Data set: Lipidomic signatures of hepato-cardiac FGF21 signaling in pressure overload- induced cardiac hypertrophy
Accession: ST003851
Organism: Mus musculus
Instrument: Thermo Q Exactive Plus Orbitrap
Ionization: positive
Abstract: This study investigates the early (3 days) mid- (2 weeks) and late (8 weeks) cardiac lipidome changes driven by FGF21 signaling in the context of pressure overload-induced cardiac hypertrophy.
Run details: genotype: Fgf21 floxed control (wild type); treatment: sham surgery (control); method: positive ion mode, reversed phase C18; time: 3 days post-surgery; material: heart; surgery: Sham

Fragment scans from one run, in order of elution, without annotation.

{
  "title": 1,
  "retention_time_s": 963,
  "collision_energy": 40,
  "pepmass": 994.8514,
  "mz": [88.1125, 102.1281],
  "I": [1000, 41]
}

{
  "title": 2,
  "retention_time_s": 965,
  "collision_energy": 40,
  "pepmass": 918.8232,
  "mz": [88.1126],
  "I": [1000]
}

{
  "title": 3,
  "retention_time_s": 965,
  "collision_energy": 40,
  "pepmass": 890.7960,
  "mz": [95.0864, 158.8556, 339.7252, 585.9022, 701.9633],
  "I": [873, 854, 935, 1000, 909]
}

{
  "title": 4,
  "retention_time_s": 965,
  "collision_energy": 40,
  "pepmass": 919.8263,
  "mz": [88.1126, 89.1158],
  "I": [1000, 87]
}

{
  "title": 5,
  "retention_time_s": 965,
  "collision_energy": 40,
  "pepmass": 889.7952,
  "mz": [67.0552, 69.0708, 71.0863, 81.0705, 95.0860, 201.9610, 203.7645, 293.6828, 352.6505, 394.6589, 574.5004, 592.5380, 602.5263],
  "I": [1000, 433, 430, 601, 731, 262, 279, 321, 313, 345, 341, 525, 386]
}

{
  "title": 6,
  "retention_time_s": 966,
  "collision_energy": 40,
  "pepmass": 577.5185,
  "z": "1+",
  "mz": [53.0395, 55.0551, 57.0707, 67.0550, 68.0583, 69.0706, 71.0862, 79.0548, 81.0704, 82.0738, 83.0861, 85.1017, 91.0547, 93.0703, 95.0859, 96.0893, 97.1015, 107.0858, 109.1014, 111.1171, 121.1012, 123.1168, 135.1166, 137.1321, 149.1320, 239.2362, 265.2521, 577.5167],
  "I": [21, 209, 283, 319, 19, 241, 167, 99, 349, 21, 203, 82, 26, 102, 360, 22, 107, 46, 147, 28, 86, 55, 60, 22, 23, 42, 76, 1000]
}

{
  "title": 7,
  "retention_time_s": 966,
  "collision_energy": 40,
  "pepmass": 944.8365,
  "mz": [88.1125],
  "I": [1000]
}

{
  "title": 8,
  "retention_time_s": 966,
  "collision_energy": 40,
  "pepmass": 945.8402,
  "mz": [88.1125, 89.1157],
  "I": [1000, 90]
}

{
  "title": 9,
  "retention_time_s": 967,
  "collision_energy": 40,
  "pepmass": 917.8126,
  "mz": [155.8235, 207.7748, 456.3182, 516.0563, 899.1920],
  "I": [703, 1000, 731, 963, 970]
}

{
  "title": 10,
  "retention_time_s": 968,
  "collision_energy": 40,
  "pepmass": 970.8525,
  "mz": [88.1126],
  "I": [1000]
}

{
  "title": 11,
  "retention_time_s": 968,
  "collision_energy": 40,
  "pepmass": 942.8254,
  "mz": [65.9158, 81.0702, 364.2471, 368.7346, 594.9856],
  "I": [833, 901, 1000, 788, 887]
}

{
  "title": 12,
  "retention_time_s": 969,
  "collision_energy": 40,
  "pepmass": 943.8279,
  "mz": [74.0971, 88.1126, 146.9357, 264.2683, 458.0324, 554.1351, 879.0724],
  "I": [996, 1000, 442, 899, 545, 499, 601]
}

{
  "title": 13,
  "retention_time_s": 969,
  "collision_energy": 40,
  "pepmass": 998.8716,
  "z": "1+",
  "mz": [88.1126, 89.1157, 99.0807, 116.1071],
  "I": [1000, 162, 58, 582]
}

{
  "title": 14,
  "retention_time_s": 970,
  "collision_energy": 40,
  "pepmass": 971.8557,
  "mz": [88.1126, 89.1158],
  "I": [1000, 87]
}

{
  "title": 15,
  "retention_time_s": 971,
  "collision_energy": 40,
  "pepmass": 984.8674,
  "mz": [85.1017, 102.1280],
  "I": [183, 1000]
}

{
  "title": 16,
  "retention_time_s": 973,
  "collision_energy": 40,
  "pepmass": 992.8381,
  "mz": [69.0705, 81.0706, 88.1126, 91.0548, 95.0864, 102.1282, 105.0705, 128.9991, 132.9007, 151.0667, 200.9918, 256.2992, 330.6818, 424.4221, 441.7098, 473.4257],
  "I": [465, 645, 1000, 554, 396, 812, 406, 267, 334, 285, 409, 319, 307, 313, 302, 271]
}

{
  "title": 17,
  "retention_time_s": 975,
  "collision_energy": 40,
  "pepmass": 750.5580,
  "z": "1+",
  "mz": [88.1125],
  "I": [1000]
}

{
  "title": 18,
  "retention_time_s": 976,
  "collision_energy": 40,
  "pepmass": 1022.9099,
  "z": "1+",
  "mz": [88.1126],
  "I": [1000]
}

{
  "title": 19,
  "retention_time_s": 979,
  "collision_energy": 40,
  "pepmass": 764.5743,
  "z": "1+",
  "mz": [60.0817, 102.1280],
  "I": [84, 1000]
}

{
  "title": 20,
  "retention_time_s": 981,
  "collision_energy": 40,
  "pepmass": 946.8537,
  "mz": [88.1125],
  "I": [1000]
}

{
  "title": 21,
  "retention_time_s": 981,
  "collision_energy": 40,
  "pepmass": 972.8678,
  "mz": [88.1126],
  "I": [1000]
}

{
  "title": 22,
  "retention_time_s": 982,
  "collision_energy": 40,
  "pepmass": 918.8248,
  "mz": [181.9959, 287.2247, 312.6746, 385.1378, 415.1044, 448.3361, 762.9462],
  "I": [846, 933, 872, 898, 947, 1000, 853]
}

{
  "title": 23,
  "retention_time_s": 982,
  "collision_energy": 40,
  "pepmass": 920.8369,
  "mz": [88.1125],
  "I": [1000]
}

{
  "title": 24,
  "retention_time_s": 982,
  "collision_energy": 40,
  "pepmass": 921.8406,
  "mz": [88.1125, 89.1157],
  "I": [1000, 100]
}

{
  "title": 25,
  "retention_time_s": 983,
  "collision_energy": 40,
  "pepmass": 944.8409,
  "mz": [66.5083, 84.3362, 88.1125, 98.6961, 111.8536, 116.2846, 284.0434],
  "I": [647, 908, 1000, 709, 727, 833, 918]
}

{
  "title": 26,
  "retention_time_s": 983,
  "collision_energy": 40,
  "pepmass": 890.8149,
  "mz": [67.0551, 69.0706, 79.0545, 81.0704, 82.0734, 83.0862, 93.0705, 95.0860, 97.1013, 107.0858, 109.1015, 121.1012, 123.1172, 185.9603, 343.0711, 509.3684, 575.5038, 577.5143, 591.5315, 593.5519, 603.5316, 617.5468],
  "I": [609, 406, 108, 679, 149, 187, 132, 702, 161, 115, 291, 181, 182, 116, 128, 138, 452, 245, 1000, 413, 617, 222]
}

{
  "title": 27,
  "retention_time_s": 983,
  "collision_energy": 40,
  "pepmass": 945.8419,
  "mz": [88.1125, 95.8917, 266.2806, 290.7528, 393.8712],
  "I": [1000, 327, 335, 339, 392]
}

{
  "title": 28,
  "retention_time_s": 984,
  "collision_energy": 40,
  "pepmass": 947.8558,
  "mz": [88.1125, 89.1157],
  "I": [1000, 92]
}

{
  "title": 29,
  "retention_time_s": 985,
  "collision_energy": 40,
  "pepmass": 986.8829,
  "mz": [85.1017, 102.1280],
  "I": [157, 1000]
}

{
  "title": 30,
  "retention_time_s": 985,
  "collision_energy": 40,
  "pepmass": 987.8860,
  "mz": [85.1016, 102.1280, 103.1311],
  "I": [165, 1000, 96]
}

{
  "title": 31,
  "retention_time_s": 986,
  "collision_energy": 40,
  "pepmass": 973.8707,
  "mz": [88.1126, 89.1158],
  "I": [1000, 90]
}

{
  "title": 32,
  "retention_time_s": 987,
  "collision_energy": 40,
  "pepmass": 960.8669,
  "mz": [74.0971, 85.1017, 88.1126, 102.1280],
  "I": [82, 229, 278, 1000]
}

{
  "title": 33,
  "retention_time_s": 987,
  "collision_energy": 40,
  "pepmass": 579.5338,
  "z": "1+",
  "mz": [55.0551, 57.0708, 57.8985, 59.0612, 67.0550, 69.0705, 71.0862, 81.0705, 83.0860, 85.1017, 88.1126, 95.0858, 97.1014, 109.1016, 123.1171, 207.1225, 250.2893, 284.9362, 316.1184, 579.5317],
  "I": [120, 492, 42, 91, 201, 153, 285, 270, 168, 117, 83, 350, 67, 133, 65, 42, 49, 44, 43, 1000]
}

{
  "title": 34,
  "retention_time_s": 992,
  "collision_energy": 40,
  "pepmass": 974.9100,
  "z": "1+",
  "mz": [74.0971, 85.1017, 88.1125, 102.1280],
  "I": [58, 220, 124, 1000]
}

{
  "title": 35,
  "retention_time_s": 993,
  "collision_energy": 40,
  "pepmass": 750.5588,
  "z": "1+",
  "mz": [88.1126],
  "I": [1000]
}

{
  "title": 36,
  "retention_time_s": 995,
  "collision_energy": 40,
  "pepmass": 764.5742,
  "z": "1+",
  "mz": [60.0816, 102.1280],
  "I": [78, 1000]
}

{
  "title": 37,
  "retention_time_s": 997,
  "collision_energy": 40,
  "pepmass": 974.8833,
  "mz": [88.1125],
  "I": [1000]
}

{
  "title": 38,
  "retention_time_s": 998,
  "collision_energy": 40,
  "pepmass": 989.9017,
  "mz": [85.1017, 102.1281, 103.1312],
  "I": [165, 1000, 108]
}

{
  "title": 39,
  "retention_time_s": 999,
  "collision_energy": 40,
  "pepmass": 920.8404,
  "mz": [95.0854, 401.1643, 440.7789, 474.2107, 498.2091, 701.1658],
  "I": [807, 845, 860, 844, 938, 1000]
}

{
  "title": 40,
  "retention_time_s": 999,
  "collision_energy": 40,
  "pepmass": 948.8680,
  "mz": [88.1126],
  "I": [1000]
}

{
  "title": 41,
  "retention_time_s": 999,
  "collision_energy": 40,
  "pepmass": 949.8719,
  "mz": [88.1126, 89.1158],
  "I": [1000, 85]
}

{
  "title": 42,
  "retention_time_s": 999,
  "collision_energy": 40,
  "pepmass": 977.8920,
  "mz": [88.1126, 89.1158, 116.1072],
  "I": [1000, 242, 292]
}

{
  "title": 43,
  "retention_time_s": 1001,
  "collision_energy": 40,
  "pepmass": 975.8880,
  "mz": [88.1126, 89.1158],
  "I": [1000, 87]
}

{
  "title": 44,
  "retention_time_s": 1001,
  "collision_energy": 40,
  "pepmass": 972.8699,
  "mz": [88.1126, 102.1280, 177.9357, 646.8854],
  "I": [1000, 330, 74, 103]
}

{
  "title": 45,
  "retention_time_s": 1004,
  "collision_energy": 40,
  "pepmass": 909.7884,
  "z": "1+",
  "mz": [67.0549, 69.0705, 83.0860, 95.0862, 102.1280, 106.0841, 399.2905, 699.3610, 909.7796],
  "I": [180, 118, 159, 144, 213, 127, 149, 130, 1000]
}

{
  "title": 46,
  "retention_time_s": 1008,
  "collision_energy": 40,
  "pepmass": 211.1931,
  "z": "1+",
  "mz": [88.1125],
  "I": [1000]
}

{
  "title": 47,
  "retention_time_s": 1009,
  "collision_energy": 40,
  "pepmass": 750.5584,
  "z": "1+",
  "mz": [88.1126],
  "I": [1000]
}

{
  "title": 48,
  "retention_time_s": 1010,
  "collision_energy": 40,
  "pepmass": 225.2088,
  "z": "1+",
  "mz": [60.0816, 88.1126, 102.1280],
  "I": [77, 207, 1000]
}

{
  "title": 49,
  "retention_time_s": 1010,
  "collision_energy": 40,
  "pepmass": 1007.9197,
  "mz": [88.1125, 102.1280, 161.8388, 218.1307, 896.9221, 983.6995],
  "I": [1000, 615, 594, 560, 722, 752]
}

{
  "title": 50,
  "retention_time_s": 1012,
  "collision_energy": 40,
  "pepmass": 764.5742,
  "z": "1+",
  "mz": [60.0816, 102.1280],
  "I": [83, 1000]
}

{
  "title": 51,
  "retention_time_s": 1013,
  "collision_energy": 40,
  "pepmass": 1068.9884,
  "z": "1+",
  "mz": [85.1017, 102.1280],
  "I": [167, 1000]
}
